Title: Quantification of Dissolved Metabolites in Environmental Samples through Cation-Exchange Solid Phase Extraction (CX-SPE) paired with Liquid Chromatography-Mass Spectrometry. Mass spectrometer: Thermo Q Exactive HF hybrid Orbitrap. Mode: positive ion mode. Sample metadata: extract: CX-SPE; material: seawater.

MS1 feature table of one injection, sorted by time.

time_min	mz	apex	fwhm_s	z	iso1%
1.67	262.180	5.6e4	20	-	-
1.67	132.102	4.1e4	11	-	-
1.67	216.159	3.6e4	7	-	-
1.67	135.117	3.5e4	13	-	-
1.67	283.147	3.5e4	5	-	-
1.67	189.127	3.3e4	7	-	-
1.67	656.253	3.2e4	7	-	-
1.67	268.191	2.8e4	7	-	-
1.68	252.217	8.0e4	8	-	-
1.68	169.086	7.8e4	13	-	-
1.68	258.149	5.6e4	19	-	-
1.68	188.128	4.5e4	6	-	-
1.68	302.196	3.7e4	8	-	-
1.70	123.081	1.3e5	31	-	-
1.70	245.186	1.2e5	9	-	-
1.70	274.201	1.0e5	10	-	-
1.70	232.170	9.6e4	14	-	-
1.70	211.133	8.9e4	16	-	-
1.70	193.122	8.1e4	11	-	-
1.70	248.165	8.0e4	20	-	-
1.70	257.234	7.7e4	11	-	-
1.70	288.159	7.3e4	18	-	-
1.70	123.117	7.1e4	22	-	-
1.70	169.122	6.6e4	13	-	-
1.70	272.186	6.5e4	14	-	-
1.70	211.097	6.4e4	9	-	-
1.70	227.128	6.3e4	19	-	-
1.70	177.091	6.1e4	17	-	-
1.70	280.191	5.6e4	23	-	-
1.70	209.117	5.0e4	13	-	-
1.70	241.086	4.6e4	7	-	-
1.70	280.155	4.3e4	21	-	-
1.70	174.113	4.0e4	6	-	-
1.70	237.131	3.6e4	9	-	-
1.70	98.061	2.8e4	5	-	-
1.72	197.100	1.4e5	10	-	-
1.72	149.060	1.3e5	9	-	-
1.72	248.128	8.4e4	23	-	-
1.72	203.107	7.0e4	15	-	-
1.72	276.160	6.5e4	34	-	-
1.72	250.180	6.2e4	20	-	-
1.72	105.070	5.9e4	20	-	-
1.72	145.122	5.6e4	5	-	-
1.72	229.144	5.5e4	14	-	-
1.72	304.154	5.2e4	20	-	-
1.72	296.243	4.6e4	7	-	-
1.72	133.101	4.5e4	21	-	-
1.72	262.165	4.4e4	6	-	-
1.72	324.214	4.0e4	8	-	-
1.72	287.196	3.8e4	5	-	-
1.72	173.165	3.7e4	5	-	-
1.72	337.209	3.3e4	6	-	-
1.73	382.441	7.0e4	26	-	-
1.73	288.228	5.0e4	4	-	-
1.73	225.196	4.5e4	17	-	-
1.73	230.154	4.3e4	12	-	-
1.75	235.075	6.9e4	5	-	-
1.75	124.112	4.8e4	7	-	-
1.75	195.102	4.6e4	11	-	-
1.75	425.179	3.9e4	4	-	-
1.75	264.102	3.5e4	6	-	-
1.76	342.080	1.3e5	9	-	-
1.76	155.107	1.2e5	9	-	-
1.76	244.133	9.6e4	33	-	-
1.76	234.149	9.6e4	16	-	-
1.76	209.154	8.3e4	24	-	-
1.76	227.164	7.1e4	16	-	-
1.76	298.144	6.8e4	20	-	-
1.76	210.185	6.6e4	14	-	-
1.76	260.128	5.8e4	40	-	-
1.76	282.207	5.8e4	13	-	-
1.76	213.160	5.7e4	21	-	-
1.76	137.096	5.4e4	28	-	-
1.76	304.191	5.0e4	22	-	-
1.76	242.118	4.7e4	8	-	-
1.76	304.176	4.7e4	9	-	-
1.76	308.222	4.5e4	16	-	-
1.76	277.155	4.3e4	41	-	-
1.76	252.196	4.3e4	10	-	-
1.76	505.222	3.8e4	4	-	-
1.76	277.199	3.6e4	6	-	-
1.76	102.055	3.5e4	15	-	-
1.76	288.181	3.4e4	13	-	-
1.78	302.244	1.4e5	6	-	-
1.78	476.307	1.1e5	11	-	-
1.78	220.133	1.1e5	24	-	-
1.78	230.085	1.0e5	7	-	-
1.78	236.165	1.0e5	23	-	-
1.78	95.086	9.9e4	42	-	-
1.78	289.249	9.6e4	8	-	-
1.78	131.107	9.4e4	7	-	-
1.78	189.091	9.0e4	19	-	-
1.78	214.180	8.8e4	15	-	-
1.78	202.123	8.1e4	16	-	-
1.78	177.128	7.6e4	13	-	-
1.78	166.144	7.4e4	6	-	-
1.78	246.170	7.1e4	17	-	-
1.78	264.160	6.9e4	36	-	-
1.78	266.175	6.4e4	27	-	-
1.78	151.112	6.1e4	23	-	-
1.78	218.154	5.8e4	16	-	-
1.78	201.091	5.6e4	13	-	-
1.78	306.191	5.3e4	11	-	-
1.78	223.116	5.2e4	13	-	-
1.78	119.086	5.1e4	42	-	-
1.78	208.170	5.1e4	24	-	-
1.78	237.169	4.9e4	7	-	-
1.78	290.196	4.7e4	13	-	-
1.78	352.233	4.5e4	8	-	-
1.78	286.249	4.4e4	16	-	-
1.78	161.096	4.2e4	26	-	-
1.78	256.059	4.1e4	12	-	-
1.78	272.128	3.8e4	31	-	-
1.78	81.070	3.5e4	18	-	-
1.79	109.102	1.3e5	18	-	-
1.79	262.144	9.8e4	41	-	-
1.79	204.102	9.5e4	21	-	-
1.79	318.170	9.5e4	44	-	-
1.79	234.112	9.2e4	19	-	-
1.79	230.118	9.1e4	19	-	-
1.79	179.128	8.9e4	6	-	-
1.79	250.144	8.1e4	27	-	-
1.79	232.133	8.0e4	23	-	-
1.79	253.086	6.6e4	10	-	-
1.79	290.175	5.7e4	22	-	-
1.79	265.155	5.7e4	19	-	-
1.79	145.134	5.5e4	13	-	-
1.79	240.159	5.0e4	38	-	-
1.79	308.186	4.9e4	26	-	-
1.79	292.154	4.6e4	22	-	-
1.79	370.963	4.6e4	30	-	-
1.79	252.207	4.6e4	9	-	-
1.79	228.232	4.5e4	13	-	-
1.79	197.117	4.4e4	17	-	-
1.79	256.155	4.0e4	43	-	-
1.79	282.170	3.9e4	25	-	-
1.79	207.084	3.9e4	6	-	-
1.79	290.139	3.8e4	21	-	-
1.79	274.180	3.8e4	11	-	-
1.79	401.248	3.5e4	14	-	-
1.79	345.181	3.1e4	9	-	-
1.81	238.180	1.1e5	13	-	-
1.81	242.223	1.0e5	11	-	-
1.81	218.117	9.1e4	14	-	-
1.81	252.160	7.8e4	22	-	-
1.81	216.138	6.3e4	15	-	-
1.81	246.149	6.3e4	27	-	-
1.81	165.091	6.1e4	30	-	-
1.81	260.165	5.9e4	24	-	-
1.81	278.175	5.4e4	26	-	-
1.81	175.112	5.0e4	16	-	-
1.81	179.118	4.8e4	36	-	-
1.81	159.149	4.7e4	7	-	-
1.81	270.170	4.6e4	29	-	-
1.81	292.212	4.4e4	4	-	-
1.81	270.113	4.0e4	17	-	-
1.81	93.070	3.8e4	21	-	-
1.81	207.149	3.8e4	5	-	-
1.81	172.146	3.6e4	7	-	-
1.81	268.133	3.2e4	11	-	-
1.81	136.112	3.2e4	9	-	-
1.83	122.097	1.4e5	130	-	-
1.83	190.123	1.4e5	19	-	-
1.83	209.100	1.3e5	12	-	-
1.83	168.066	1.2e5	7	-	-
1.83	300.113	7.8e4	5	-	-
1.83	179.107	6.7e4	21	-	-
1.83	260.186	6.4e4	9	-	-
1.83	141.091	6.1e4	19	-	-
1.83	158.096	6.0e4	12	-	-
1.83	166.975	5.1e4	17	-	-
1.83	312.276	4.2e4	7	-	-
1.83	116.071	3.9e4	11	-	-
1.84	117.091	1.1e5	11	-	-
1.84	210.170	1.0e5	8	-	-
1.84	195.084	7.0e4	11	-	-
1.84	175.075	6.6e4	19	-	-
1.84	367.332	4.1e4	4	-	-
1.84	129.102	3.6e4	8	-	-
1.86	216.159	7.9e4	9	-	-
1.87	389.257	1.0e5	10	-	-
1.87	152.128	9.0e4	6	-	-
1.87	65.027	5.5e4	517	-	-
1.87	215.176	3.8e4	7	-	-
1.89	154.123	1.4e5	20	-	-
1.89	231.171	1.2e5	9	-	-
1.89	159.113	9.8e4	8	-	-
1.89	236.128	9.7e4	27	-	-
1.89	224.165	8.6e4	17	-	-
1.89	155.053	7.8e4	8	-	-
1.89	314.181	6.9e4	9	-	-
1.89	371.228	5.2e4	15	-	-
1.89	213.149	4.6e4	15	-	-
1.89	170.154	4.5e4	19	-	-
1.89	174.149	4.3e4	7	-	-
1.89	262.165	4.1e4	8	-	-
1.89	228.102	4.1e4	10	-	-
1.89	197.128	4.1e4	9	-	-
1.89	68.050	3.3e4	4	-	-
1.89	156.077	3.2e4	22	-	-
